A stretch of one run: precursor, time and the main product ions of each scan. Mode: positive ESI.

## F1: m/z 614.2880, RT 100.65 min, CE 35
283.2557 [5]  389.3304 [5]  415.2209 [7]  461.3073 [7]  463.3466 [20]  483.5125 [5]  525.4050 [5]  535.7286 [7]  553.5375 [5]  554.6321 [4]  563.3051 [6]  567.5729 [5]  568.7296 [5]  571.6476 [11]  572.4406 [5]  577.5757 [7]  595.3423 [100]  596.5146 [22]

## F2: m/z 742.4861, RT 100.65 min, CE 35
254.1695 [9]  356.1326 [9]  441.4672 [11]  465.5115 [50]  483.0776 [9]  487.5161 [6]  488.8477 [9]  519.4330 [100]  527.5263 [5]  534.6044 [6]  544.1438 [5]  575.0714 [8]  578.4340 [7]  658.5099 [14]  664.7816 [12]  683.7498 [8]  712.3914 [11]  724.6776 [17]

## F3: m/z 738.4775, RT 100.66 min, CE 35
267.1559 [27]  345.4056 [43]  390.2980 [23]  420.8729 [17]  483.9213 [25]  484.6918 [27]  513.2626 [31]  520.5869 [33]  555.1364 [18]  626.5737 [25]  664.6176 [17]  680.2831 [76]  683.2565 [17]  693.1262 [36]  695.6003 [23]  707.9491 [23]  719.7222 [58]  720.5369 [100]

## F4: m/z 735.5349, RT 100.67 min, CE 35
220.8480 [18]  443.4147 [19]  457.3905 [15]  480.6932 [17]  571.6136 [15]  583.3643 [34]  591.9579 [21]  601.5800 [77]  643.5090 [18]  648.7814 [16]  677.6747 [18]  684.2113 [29]  689.8387 [25]  691.8024 [23]  699.6008 [19]  716.8021 [21]  717.6391 [100]  718.7783 [23]

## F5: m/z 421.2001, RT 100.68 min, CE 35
287.2049 [10]  325.2384 [9]  337.1558 [100]

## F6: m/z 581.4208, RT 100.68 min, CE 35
251.1456 [6]  337.2906 [6]  351.3857 [9]  389.3893 [7]  391.3269 [11]  405.4243 [7]  417.3232 [6]  461.5532 [7]  471.5430 [20]  483.4885 [7]  489.4633 [84]  493.1852 [7]  507.4052 [31]  511.6253 [7]  525.6099 [10]  545.4091 [12]  562.4366 [11]  563.4573 [100]

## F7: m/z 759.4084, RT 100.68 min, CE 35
301.2892 [16]  317.3581 [16]  481.3417 [63]  505.3516 [19]  535.3104 [69]  581.5027 [21]  593.3641 [14]  620.4802 [13]  629.6779 [16]  643.9573 [17]  645.6451 [15]  670.6818 [17]  685.6487 [22]  699.6196 [17]  715.5193 [15]  723.7787 [14]  727.1017 [28]  741.7906 [100]

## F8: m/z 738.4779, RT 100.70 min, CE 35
304.3603 [15]  425.1715 [17]  458.5071 [11]  485.3879 [14]  580.3738 [22]  596.2836 [9]  606.5470 [22]  610.2584 [12]  622.7480 [11]  623.7797 [10]  639.5877 [18]  654.5084 [12]  693.7805 [14]  694.9958 [16]  696.7913 [24]  702.2365 [13]  719.9418 [50]  720.8777 [100]

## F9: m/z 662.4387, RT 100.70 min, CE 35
263.3145 [20]  299.2502 [17]  359.1237 [30]  373.4066 [19]  419.0735 [23]  481.4062 [69]  494.4351 [15]  503.5778 [13]  521.4473 [100]  548.6656 [12]  589.8992 [15]  602.2962 [35]  603.6609 [47]  606.5339 [17]  619.6960 [19]  643.7487 [60]  644.7973 [50]  645.6061 [28]

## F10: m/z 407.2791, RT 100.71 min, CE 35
129.0408 [20]  149.0199 [100]  166.9580 [45]  273.2555 [4]  276.8072 [13]  278.3013 [6]  279.0269 [33]  319.0653 [6]  323.1461 [4]  333.2724 [5]  349.1978 [9]  361.3551 [5]  371.4106 [6]  388.4012 [22]  389.3272 [43]

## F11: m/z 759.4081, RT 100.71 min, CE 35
330.8853 [30]  405.1965 [34]  481.3645 [100]  491.3175 [26]  493.3284 [29]  535.2467 [64]  545.9635 [26]  547.6245 [43]  593.2632 [37]  670.2020 [32]  671.7277 [53]  701.6235 [60]  708.2093 [46]  714.9824 [31]  731.4891 [30]  740.6297 [53]  741.6794 [88]  744.4075 [35]

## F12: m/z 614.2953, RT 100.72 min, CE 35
463.3636 [27]  464.4675 [8]  525.1453 [6]  540.4859 [5]  553.5554 [18]  555.5461 [4]  563.4013 [9]  567.6107 [6]  581.3977 [7]  595.4332 [100]  596.3918 [30]

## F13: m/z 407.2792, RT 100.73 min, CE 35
129.0352 [21]  148.9840 [100]  167.0028 [39]  276.8116 [13]  278.9200 [29]  349.2626 [6]  371.4234 [5]  389.3257 [28]

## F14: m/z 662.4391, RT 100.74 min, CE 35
479.3578 [26]  481.4913 [55]  498.0225 [24]  521.4623 [100]  524.7596 [15]  535.3218 [19]  545.5942 [17]  549.5250 [19]  577.7861 [22]  585.5904 [25]  590.3979 [28]  603.6321 [13]  604.6741 [15]  606.6353 [18]  617.4915 [17]  619.4034 [20]  626.1053 [20]  644.2647 [53]

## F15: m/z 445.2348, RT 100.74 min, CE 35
283.0491 [10]  291.3110 [9]  308.7735 [9]  311.2809 [9]  316.2766 [14]  333.1093 [10]  341.2531 [16]  353.4332 [18]  371.3259 [10]  383.7290 [15]  398.1420 [9]  399.1549 [19]  408.3352 [8]  409.2855 [10]  412.6555 [8]  426.3573 [88]  427.2952 [100]  429.0473 [99]

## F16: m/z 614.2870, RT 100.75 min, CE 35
415.3062 [8]  441.4797 [5]  455.4036 [5]  463.3817 [28]  464.5026 [8]  481.4410 [5]  497.3839 [8]  522.5411 [7]  540.5369 [8]  553.3304 [18]  554.4031 [9]  555.2473 [6]  563.4485 [14]  564.5153 [14]  567.5861 [6]  568.8169 [5]  595.3913 [100]  596.4982 [47]

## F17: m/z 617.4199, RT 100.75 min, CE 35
221.1825 [10]  300.2961 [8]  373.3270 [12]  391.3329 [10]  416.4398 [11]  417.3623 [37]  430.5197 [12]  451.4829 [12]  524.2728 [25]  525.4944 [10]  555.9174 [11]  558.4441 [23]  559.6086 [12]  572.5707 [9]  581.7509 [9]  598.5215 [100]  599.4398 [71]  600.2762 [14]

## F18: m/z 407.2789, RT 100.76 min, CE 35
128.9547 [17]  148.9468 [100]  166.9757 [32]  276.8923 [12]  279.0633 [21]  349.3666 [5]  388.4185 [7]  389.3213 [27]

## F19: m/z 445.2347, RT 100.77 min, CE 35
170.9323 [8]  227.1221 [8]  261.2126 [7]  293.2700 [7]  311.2916 [8]  314.8215 [8]  333.1581 [13]  340.3884 [9]  341.1313 [23]  352.2064 [8]  357.3342 [13]  381.2221 [9]  383.7266 [11]  386.3014 [7]  409.2569 [21]  426.3611 [100]  427.3030 [100]  429.2192 [53]

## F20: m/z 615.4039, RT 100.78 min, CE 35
221.1359 [15]  327.2804 [10]  375.1436 [10]  377.3947 [8]  390.1669 [9]  397.4284 [8]  417.4897 [17]  482.3126 [7]  484.3588 [8]  523.7264 [8]  524.5386 [13]  525.3527 [11]  558.6245 [18]  580.5760 [10]  581.5323 [11]  585.5266 [9]  598.5170 [100]  599.4611 [65]

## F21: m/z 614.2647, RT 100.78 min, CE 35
415.2536 [9]  463.3870 [20]  553.4275 [21]  555.5872 [4]  563.3965 [14]  564.4272 [5]  567.5138 [9]  568.8771 [5]  571.2903 [5]  572.2809 [4]  577.5329 [9]  585.5851 [5]  595.4122 [100]  596.4275 [35]

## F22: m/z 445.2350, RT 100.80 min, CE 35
182.9873 [12]  297.3109 [9]  303.3228 [11]  340.2824 [13]  341.2172 [17]  353.3424 [13]  371.0474 [12]  381.3301 [10]  383.3792 [9]  387.3651 [12]  399.4261 [10]  401.3305 [9]  403.1941 [10]  409.3068 [14]  413.2787 [12]  426.3802 [100]  427.4127 [98]  428.9962 [88]

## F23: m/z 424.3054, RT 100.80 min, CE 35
134.1083 [6]  189.1989 [8]  241.0737 [12]  258.2913 [7]  280.3195 [12]  335.2403 [6]  339.3387 [11]  356.2504 [7]  364.0060 [15]  365.4240 [11]  378.4598 [21]  379.3887 [17]  382.7879 [9]  395.4576 [7]  405.4111 [66]  406.3743 [100]  407.3233 [41]  424.3103 [8]

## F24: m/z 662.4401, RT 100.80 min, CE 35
447.5312 [29]  456.8134 [15]  481.5637 [43]  508.8356 [15]  518.5286 [18]  521.4914 [100]  542.3925 [16]  549.3742 [14]  550.5604 [13]  589.5065 [16]  601.7235 [15]  603.3047 [15]  606.0497 [23]  617.1480 [19]  618.6600 [10]  643.6815 [52]  644.7454 [42]  653.7468 [14]

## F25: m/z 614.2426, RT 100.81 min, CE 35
463.4193 [28]  464.4666 [5]  522.4303 [4]  535.3282 [5]  540.6208 [5]  553.4279 [28]  554.5867 [6]  563.4563 [23]  567.4763 [9]  569.6005 [5]  577.8297 [6]  581.6083 [6]  595.4075 [100]  596.5771 [26]

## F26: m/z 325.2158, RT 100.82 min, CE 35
247.1596 [62]  265.2551 [17]  269.2739 [4]  279.2436 [100]  281.3339 [21]  289.1709 [28]  307.2000 [44]

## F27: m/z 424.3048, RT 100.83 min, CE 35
149.0731 [7]  175.1061 [6]  277.3280 [6]  280.2435 [16]  309.3639 [7]  339.1407 [10]  349.6846 [7]  364.4039 [10]  365.3892 [7]  366.1255 [8]  378.3829 [15]  379.7922 [8]  387.4751 [8]  388.3051 [9]  392.9767 [7]  405.4761 [69]  406.4640 [100]  407.4015 [33]

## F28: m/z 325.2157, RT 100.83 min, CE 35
189.1275 [4]  247.1179 [64]  265.2540 [16]  269.1815 [6]  279.2281 [100]  281.3185 [20]  289.2040 [23]  307.2471 [38]

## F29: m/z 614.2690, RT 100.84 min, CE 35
463.3914 [21]  464.4976 [9]  503.2504 [4]  522.5350 [5]  553.4785 [14]  554.5309 [7]  563.3737 [14]  567.2682 [7]  571.4352 [7]  581.4273 [7]  585.1298 [4]  595.3871 [100]  596.4490 [25]

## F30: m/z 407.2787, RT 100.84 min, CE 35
129.0294 [4]  130.1220 [4]  148.9941 [37]  150.0106 [15]  167.0224 [10]  261.9465 [5]  276.8848 [5]  278.0392 [6]  348.2761 [7]  349.7144 [6]  362.3488 [5]  363.4094 [9]  372.3596 [8]  377.3539 [30]  390.3823 [100]  391.1465 [7]

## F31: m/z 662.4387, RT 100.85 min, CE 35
481.3954 [9]  495.3400 [9]  551.3325 [47]  607.3108 [100]

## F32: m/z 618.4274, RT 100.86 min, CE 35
221.1622 [31]  225.1488 [6]  233.1502 [6]  311.3140 [10]  325.1601 [18]  352.3481 [83]  365.4301 [12]  389.3342 [11]  391.2937 [9]  472.3767 [18]  510.9223 [6]  525.4120 [100]  526.5131 [34]  538.5026 [96]  581.7846 [21]  599.4619 [44]  600.4488 [55]  603.5607 [8]

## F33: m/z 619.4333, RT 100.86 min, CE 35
209.1636 [7]  221.1667 [15]  299.2863 [6]  325.2431 [15]  352.2449 [75]  353.3103 [16]  365.3567 [8]  389.4024 [7]  391.3976 [9]  472.3680 [30]  473.3744 [8]  525.4852 [11]  526.4366 [24]  527.4813 [6]  538.4271 [100]  539.5211 [19]  600.4766 [35]  601.5884 [32]

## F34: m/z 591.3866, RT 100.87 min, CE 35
268.1885 [10]  328.2600 [11]  409.3434 [8]  423.5148 [10]  490.5073 [20]  501.5917 [9]  502.7691 [8]  517.4117 [9]  530.4904 [32]  531.4361 [39]  533.4557 [10]  545.3104 [25]  554.6794 [10]  555.7003 [11]  557.3602 [10]  560.5928 [16]  572.7200 [100]  573.6152 [86]

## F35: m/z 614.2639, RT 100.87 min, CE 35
275.1837 [8]  381.2131 [6]  461.4503 [6]  463.3038 [22]  464.4005 [7]  485.2512 [9]  522.5319 [6]  525.4307 [8]  539.4196 [11]  553.3714 [26]  554.2393 [7]  555.3541 [9]  563.3589 [16]  567.4581 [9]  581.1462 [10]  585.3135 [7]  595.3967 [100]  596.4658 [25]

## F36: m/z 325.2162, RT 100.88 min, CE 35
247.1449 [71]  265.2426 [16]  268.1605 [6]  269.2683 [7]  279.2222 [100]  281.2757 [24]  289.1925 [31]  307.2115 [47]

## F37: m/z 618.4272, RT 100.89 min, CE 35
221.1109 [26]  225.0127 [6]  299.2946 [7]  311.2395 [9]  325.1863 [11]  352.3437 [78]  365.4105 [7]  389.2800 [9]  391.2611 [13]  472.3718 [17]  525.4393 [100]  526.4587 [29]  538.4473 [73]  581.7131 [12]  582.5728 [7]  599.5356 [47]  600.4540 [40]  603.4681 [6]

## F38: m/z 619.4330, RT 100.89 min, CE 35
221.1204 [17]  299.2279 [8]  311.2288 [6]  325.2547 [14]  352.2704 [74]  353.4111 [12]  365.3004 [8]  391.3217 [10]  472.3378 [28]  491.3511 [6]  525.5204 [10]  526.5056 [24]  538.4183 [100]  582.4346 [9]  583.5831 [6]  600.4524 [38]  601.5757 [18]  603.4976 [6]

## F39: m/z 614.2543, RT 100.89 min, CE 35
305.2451 [8]  335.3950 [9]  441.4180 [9]  463.4495 [27]  464.3246 [9]  483.4377 [7]  522.5438 [9]  525.5488 [14]  553.5195 [25]  555.3561 [9]  563.3520 [8]  569.1899 [10]  577.4498 [14]  581.4153 [20]  582.4075 [9]  585.4016 [18]  595.3923 [100]  596.4303 [30]

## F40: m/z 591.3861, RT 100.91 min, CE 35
184.0526 [22]  251.2004 [14]  325.3392 [14]  367.1473 [21]  445.4097 [11]  464.5134 [10]  490.2809 [59]  491.4711 [12]  502.5274 [10]  530.4022 [29]  531.5086 [65]  532.5556 [33]  533.6657 [16]  535.3992 [17]  545.3319 [31]  547.2767 [19]  572.5154 [70]  573.5226 [100]

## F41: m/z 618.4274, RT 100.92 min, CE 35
197.0648 [6]  221.1848 [24]  225.2340 [6]  299.1989 [6]  311.2169 [9]  325.2543 [9]  352.3816 [62]  391.3727 [8]  472.3493 [16]  511.5445 [7]  525.4412 [100]  526.5357 [31]  538.3912 [58]  581.5097 [9]  582.4254 [8]  599.4994 [45]  600.5320 [32]  603.5522 [7]

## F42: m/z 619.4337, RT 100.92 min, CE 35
221.0972 [15]  311.3726 [7]  325.2108 [18]  337.2841 [6]  352.2634 [75]  353.3367 [14]  365.3307 [10]  389.4638 [7]  472.3674 [24]  525.4016 [9]  526.4897 [35]  527.4263 [7]  538.4099 [100]  539.5176 [10]  582.4050 [6]  583.3965 [8]  600.4846 [39]  601.4888 [22]

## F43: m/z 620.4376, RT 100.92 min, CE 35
221.0758 [13]  224.9971 [9]  325.2822 [13]  326.3059 [9]  352.2834 [39]  353.3076 [62]  366.3210 [9]  392.3853 [8]  393.3302 [9]  473.2741 [17]  491.1633 [13]  526.6310 [13]  527.5429 [27]  538.4975 [16]  539.4210 [64]  583.4908 [19]  601.4464 [100]  602.5950 [39]

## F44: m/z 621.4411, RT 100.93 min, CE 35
287.3549 [7]  352.2438 [8]  353.2408 [11]  354.3831 [12]  380.4389 [13]  393.3053 [7]  527.4160 [9]  528.5568 [15]  546.5355 [7]  561.4177 [67]  562.5439 [26]  584.4924 [18]  589.4157 [12]  593.4625 [24]  594.4933 [8]  602.5114 [100]  603.5108 [48]  605.6345 [8]

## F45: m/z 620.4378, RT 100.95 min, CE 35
221.1374 [14]  225.1451 [10]  312.2635 [11]  352.2827 [44]  353.2919 [54]  366.3846 [11]  379.3555 [10]  392.4114 [9]  393.4007 [9]  491.2271 [14]  526.5797 [10]  527.5229 [26]  538.5244 [17]  539.4446 [51]  561.3444 [14]  583.4085 [20]  601.4647 [100]  602.5124 [27]

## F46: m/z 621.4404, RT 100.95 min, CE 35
221.2243 [8]  352.3439 [12]  353.3935 [18]  393.2607 [9]  394.3577 [8]  437.3936 [9]  527.4334 [9]  528.4495 [16]  540.4172 [8]  546.7488 [9]  561.3732 [82]  562.6838 [23]  575.5676 [11]  584.6177 [9]  590.4600 [10]  593.3725 [17]  602.4863 [100]  603.5318 [39]

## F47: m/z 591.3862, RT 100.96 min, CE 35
183.9956 [22]  267.0328 [10]  281.3152 [14]  285.2476 [12]  427.3787 [9]  490.2826 [22]  503.4797 [9]  527.4002 [13]  530.4734 [12]  531.5156 [19]  532.3414 [16]  533.4156 [10]  535.5783 [12]  545.2780 [13]  558.3806 [9]  572.5255 [100]  573.4857 [77]  574.4805 [10]

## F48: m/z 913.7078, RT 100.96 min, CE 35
375.2986 [7]  533.4003 [22]  546.2840 [12]  565.7520 [12]  583.2340 [20]  627.3376 [7]  698.5203 [10]  749.5222 [10]  754.5470 [8]  785.4988 [7]  794.5578 [9]  803.6459 [29]  821.5580 [41]  832.8381 [8]  868.8177 [9]  877.7773 [16]  894.9512 [62]  895.8821 [100]

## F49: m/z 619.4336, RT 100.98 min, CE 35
221.1089 [19]  225.2428 [10]  326.3025 [8]  352.3749 [39]  353.3021 [53]  366.3139 [8]  379.3938 [9]  392.3740 [11]  393.4181 [13]  473.4158 [16]  491.3286 [11]  527.5131 [31]  538.5176 [11]  539.4689 [61]  583.4791 [27]  601.4579 [100]  602.5379 [20]  604.5684 [10]

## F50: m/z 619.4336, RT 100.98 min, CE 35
225.1945 [7]  339.0104 [6]  349.1793 [6]  352.2642 [10]  353.4274 [12]  379.1742 [9]  393.4219 [6]  394.4149 [10]  533.3120 [7]  561.3621 [69]  562.4686 [8]  563.5611 [8]  584.5127 [21]  589.4597 [9]  593.6859 [15]  602.5286 [100]  603.5932 [30]  605.6629 [7]

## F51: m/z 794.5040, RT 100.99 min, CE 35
291.3624 [53]  463.3422 [34]  541.5207 [24]  551.5473 [36]  562.6984 [19]  582.7376 [17]  613.5034 [47]  633.7168 [24]  654.0517 [27]  663.5627 [19]  733.8842 [17]  735.7978 [22]  758.4874 [21]  762.9092 [17]  772.4879 [31]  774.4111 [19]  775.8224 [100]  776.7649 [17]

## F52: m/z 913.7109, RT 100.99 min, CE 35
271.2483 [6]  287.0969 [6]  479.1702 [7]  519.3061 [6]  583.4814 [12]  585.4579 [11]  601.4056 [9]  613.5523 [11]  715.9672 [6]  749.3504 [18]  785.4973 [8]  821.7687 [19]  870.3243 [7]  877.8409 [21]  893.5934 [7]  894.8694 [29]  895.7426 [100]  913.7164 [9]

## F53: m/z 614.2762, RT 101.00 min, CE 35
463.3024 [5]  525.2516 [14]  526.5496 [8]  539.4789 [5]  540.9977 [7]  553.4349 [23]  554.3760 [13]  557.5220 [5]  567.6023 [12]  569.5115 [17]  570.4311 [8]  571.5151 [7]  577.4245 [8]  581.4446 [31]  585.3961 [98]  586.5248 [24]  595.4509 [100]  596.5023 [31]

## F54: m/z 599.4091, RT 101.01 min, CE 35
221.1838 [23]  223.0565 [11]  233.1979 [11]  283.2899 [12]  285.1823 [8]  293.2097 [8]  299.3683 [10]  371.2756 [34]  377.3391 [12]  419.3382 [11]  430.6775 [8]  431.3810 [9]  441.4363 [8]  507.5433 [26]  553.4487 [11]  563.5013 [9]  580.6384 [35]  581.5053 [100]

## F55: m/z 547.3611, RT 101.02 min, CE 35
198.9357 [6]  296.3490 [100]  329.0773 [8]  368.2980 [6]  379.1974 [14]  412.4440 [12]  415.2539 [9]  447.3344 [10]  464.7459 [8]  489.5527 [30]  493.4525 [8]  501.2084 [10]  503.4826 [14]  505.4390 [6]  511.4739 [10]  519.2950 [21]  528.5977 [43]  529.4323 [79]

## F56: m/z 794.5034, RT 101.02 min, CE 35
464.2094 [19]  501.3094 [27]  515.7431 [36]  571.8279 [20]  601.9769 [17]  613.5198 [59]  621.6417 [43]  647.5505 [30]  650.0551 [24]  667.3834 [20]  687.7802 [23]  703.2460 [28]  734.8367 [35]  758.4315 [22]  764.8442 [23]  775.6116 [100]  776.3932 [62]  777.6035 [24]

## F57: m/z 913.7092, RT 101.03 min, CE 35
331.3459 [15]  533.6192 [19]  565.7660 [23]  584.6209 [11]  593.8083 [11]  596.1208 [11]  635.4581 [19]  749.6292 [26]  785.4773 [12]  794.2554 [13]  799.4800 [12]  803.7546 [13]  821.7280 [26]  867.6460 [22]  869.5540 [11]  877.5676 [20]  894.8180 [18]  895.7339 [100]

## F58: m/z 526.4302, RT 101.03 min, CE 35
169.0064 [11]  295.0723 [10]  296.3052 [15]  327.2515 [100]  340.2820 [12]  354.1349 [23]  365.4378 [12]  410.3091 [15]  464.4062 [15]  468.4112 [18]  470.9038 [21]  480.2551 [42]  489.4212 [16]  495.1824 [24]  498.5339 [13]  507.6715 [15]  508.5164 [70]  509.2811 [38]

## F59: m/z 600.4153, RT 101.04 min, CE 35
197.1682 [15]  209.0001 [15]  221.1960 [35]  247.2508 [14]  299.3248 [24]  311.1435 [17]  363.4260 [22]  377.2545 [18]  413.3849 [14]  431.3958 [22]  493.3416 [17]  507.4280 [47]  557.4242 [16]  563.5014 [28]  564.5196 [18]  571.5086 [17]  581.4046 [100]  582.4788 [88]

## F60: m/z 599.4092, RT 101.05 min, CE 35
195.1612 [11]  221.1446 [17]  247.1166 [12]  351.2326 [12]  353.2419 [11]  371.2332 [100]  431.2845 [16]  447.5320 [12]  467.4034 [11]  507.3350 [26]  541.4867 [15]  543.4628 [12]  553.3167 [20]  562.9202 [12]  563.6814 [11]  571.5291 [13]  580.5720 [79]  581.4563 [95]

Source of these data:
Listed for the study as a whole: Petroselinum crispum, blank sample
MS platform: LTQ-FT (Thermo Fisher Scientific)
Sample: cultivar: Paramount; treatment: cultivation shelf grown; tissue: shoot
Title: LC-MS analysis of parsley
